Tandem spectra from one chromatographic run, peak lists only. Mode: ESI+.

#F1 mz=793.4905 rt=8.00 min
ProductMz | Height [%]
793.490 | 100
791.531 | 29
491.258 | 16
543.290 | 6
492.263 | 5
497.303 | 5
517.271 | 3
773.565 | 3
535.285 | 2
518.277 | 2

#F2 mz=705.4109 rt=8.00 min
ProductMz | Height [%]
392.108 | 100
391.105 | 98
427.106 | 97
341.066 | 42
342.069 | 41
373.096 | 40
393.108 | 32
428.108 | 25
374.098 | 19
703.496 | 16

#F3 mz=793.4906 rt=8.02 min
ProductMz | Height [%]
793.490 | 100
791.532 | 25
491.258 | 20
543.291 | 7
492.262 | 6
497.308 | 3
544.292 | 2
535.287 | 2
307.213 | 1
498.306 | 1

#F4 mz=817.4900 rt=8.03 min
ProductMz | Height [%]
817.491 | 100
815.530 | 67
543.288 | 17
515.257 | 16
516.264 | 7
497.302 | 5
313.262 | 5
815.433 | 4
498.312 | 4
814.536 | 4

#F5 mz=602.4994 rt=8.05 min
ProductMz | Height [%]
312.242 | 100
294.230 | 41
566.477 | 35
584.487 | 31
272.245 | 30
313.244 | 24
102.023 | 21
330.253 | 19
567.479 | 14
384.268 | 11

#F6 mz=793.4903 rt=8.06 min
ProductMz | Height [%]
793.491 | 100
791.533 | 59
624.480 | 49
625.484 | 20
790.529 | 19
532.468 | 10
613.475 | 9
680.514 | 8
313.259 | 8
337.261 | 7

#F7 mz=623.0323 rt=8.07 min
ProductMz | Height [%]
623.031 | 100
540.004 | 81
477.985 | 30
558.015 | 26
475.989 | 16
393.963 | 16
455.982 | 14
413.971 | 12
415.967 | 9
541.006 | 9

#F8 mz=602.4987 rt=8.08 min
ProductMz | Height [%]
312.241 | 100
294.229 | 54
566.477 | 44
102.023 | 25
584.489 | 23
272.245 | 21
330.253 | 20
295.226 | 14
313.245 | 14
567.478 | 13

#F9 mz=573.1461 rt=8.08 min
ProductMz | Height [%]
573.145 | 100
237.062 | 6
301.046 | 5
357.059 | 5
239.060 | 5
299.050 | 3
238.066 | 3
356.059 | 3
223.046 | 2
283.036 | 2

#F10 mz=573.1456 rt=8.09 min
ProductMz | Height [%]
573.145 | 100
237.062 | 5
239.061 | 5
357.059 | 5
301.048 | 4
299.049 | 4
300.050 | 3
238.064 | 3
283.036 | 2
286.994 | 2

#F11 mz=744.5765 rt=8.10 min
ProductMz | Height [%]
296.246 | 100
278.233 | 98
409.263 | 58
726.565 | 55
578.513 | 52
741.535 | 44
708.553 | 38
596.524 | 37
149.030 | 34
727.567 | 29

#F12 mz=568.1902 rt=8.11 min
ProductMz | Height [%]
237.062 | 100
299.049 | 79
355.060 | 59
223.045 | 35
281.038 | 30
284.996 | 28
238.063 | 21
300.050 | 21
225.025 | 20
356.061 | 19

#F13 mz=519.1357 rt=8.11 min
ProductMz | Height [%]
299.049 | 100
281.038 | 36
149.020 | 33
167.032 | 32
300.050 | 26
344.966 | 26
147.040 | 15
301.047 | 14
225.026 | 13
239.078 | 12

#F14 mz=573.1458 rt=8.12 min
ProductMz | Height [%]
573.145 | 100
237.062 | 11
239.060 | 9
301.048 | 8
357.057 | 7
299.049 | 6
238.065 | 4
300.050 | 4
286.994 | 3
356.061 | 3

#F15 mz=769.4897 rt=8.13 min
ProductMz | Height [%]
769.489 | 100
493.273 | 9
491.259 | 9
766.558 | 6
519.290 | 4
517.273 | 4
767.554 | 3
492.261 | 3
494.277 | 2
510.484 | 1

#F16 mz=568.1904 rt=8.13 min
ProductMz | Height [%]
237.062 | 100
299.049 | 99
355.061 | 65
223.046 | 33
238.065 | 27
300.051 | 25
284.997 | 25
281.037 | 25
225.026 | 22
356.059 | 19

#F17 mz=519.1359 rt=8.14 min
ProductMz | Height [%]
299.049 | 100
281.037 | 39
225.025 | 28
300.051 | 28
167.033 | 24
344.966 | 21
149.020 | 19
301.050 | 11
147.041 | 9
415.029 | 9

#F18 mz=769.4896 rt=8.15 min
ProductMz | Height [%]
769.489 | 100
493.275 | 11
491.257 | 11
766.552 | 6
517.273 | 6
519.289 | 4
767.558 | 4
459.098 | 4
491.123 | 3
494.275 | 3

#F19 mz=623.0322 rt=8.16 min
ProductMz | Height [%]
623.031 | 100
540.003 | 75
477.985 | 27
558.016 | 21
393.964 | 14
475.989 | 14
455.982 | 12
413.969 | 10
415.966 | 8
541.005 | 8

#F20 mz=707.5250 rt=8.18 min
ProductMz | Height [%]
707.524 | 100
427.104 | 3
677.514 | 1
373.227 | 1
678.515 | 1
428.109 | 1

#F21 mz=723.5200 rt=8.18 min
ProductMz | Height [%]
723.520 | 100
720.477 | 63
275.148 | 56
705.503 | 53
509.358 | 36
423.314 | 25
721.481 | 25
439.312 | 24
706.511 | 24
357.230 | 18

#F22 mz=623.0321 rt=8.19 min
ProductMz | Height [%]
623.031 | 100
540.003 | 78
477.985 | 30
558.014 | 27
475.989 | 19
393.961 | 16
455.983 | 14
415.965 | 10
413.970 | 10
331.944 | 8

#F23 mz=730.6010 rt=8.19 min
ProductMz | Height [%]
87.047 | 100
121.072 | 63
187.127 | 53
199.128 | 45
505.402 | 45
189.143 | 44
373.096 | 42
173.110 | 40
159.093 | 37
423.133 | 36

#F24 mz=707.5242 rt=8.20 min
ProductMz | Height [%]
707.524 | 100
427.103 | 2
677.511 | 1
206.108 | 1
373.227 | 1
428.106 | 1
357.229 | 1
678.520 | 1
675.493 | 1

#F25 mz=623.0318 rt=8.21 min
ProductMz | Height [%]
623.031 | 100
540.003 | 78
477.985 | 29
558.016 | 26
475.990 | 18
455.983 | 16
393.964 | 16
413.969 | 10
415.965 | 10
541.005 | 9

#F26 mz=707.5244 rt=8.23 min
ProductMz | Height [%]
707.524 | 100
427.105 | 22
428.108 | 5
373.226 | 2
409.095 | 2
677.511 | 1
206.109 | 1
675.495 | 1
429.112 | 1
705.405 | 1

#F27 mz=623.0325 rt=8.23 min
ProductMz | Height [%]
623.031 | 100
540.004 | 86
477.986 | 32
558.016 | 29
475.990 | 18
393.963 | 17
455.983 | 13
413.971 | 10
415.967 | 9
541.008 | 9

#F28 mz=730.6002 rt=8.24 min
ProductMz | Height [%]
311.090 | 100
401.090 | 96
419.102 | 96
329.099 | 66
451.130 | 37
87.047 | 36
121.075 | 26
312.094 | 25
402.093 | 25
420.103 | 22

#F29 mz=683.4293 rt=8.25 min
ProductMz | Height [%]
355.084 | 100
405.123 | 58
309.075 | 44
370.100 | 42
327.086 | 40
369.097 | 40
356.085 | 29
683.429 | 24
345.096 | 18
680.514 | 17

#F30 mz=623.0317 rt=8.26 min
ProductMz | Height [%]
623.031 | 100
540.004 | 78
477.986 | 32
558.014 | 23
475.990 | 19
393.963 | 18
455.983 | 17
415.966 | 13
413.971 | 11
541.006 | 10

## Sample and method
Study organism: Rivulariaceae
MS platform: maXis
Method: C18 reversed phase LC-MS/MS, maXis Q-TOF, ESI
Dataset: Cyanobacteria extracts and fractions - LC-MSMS
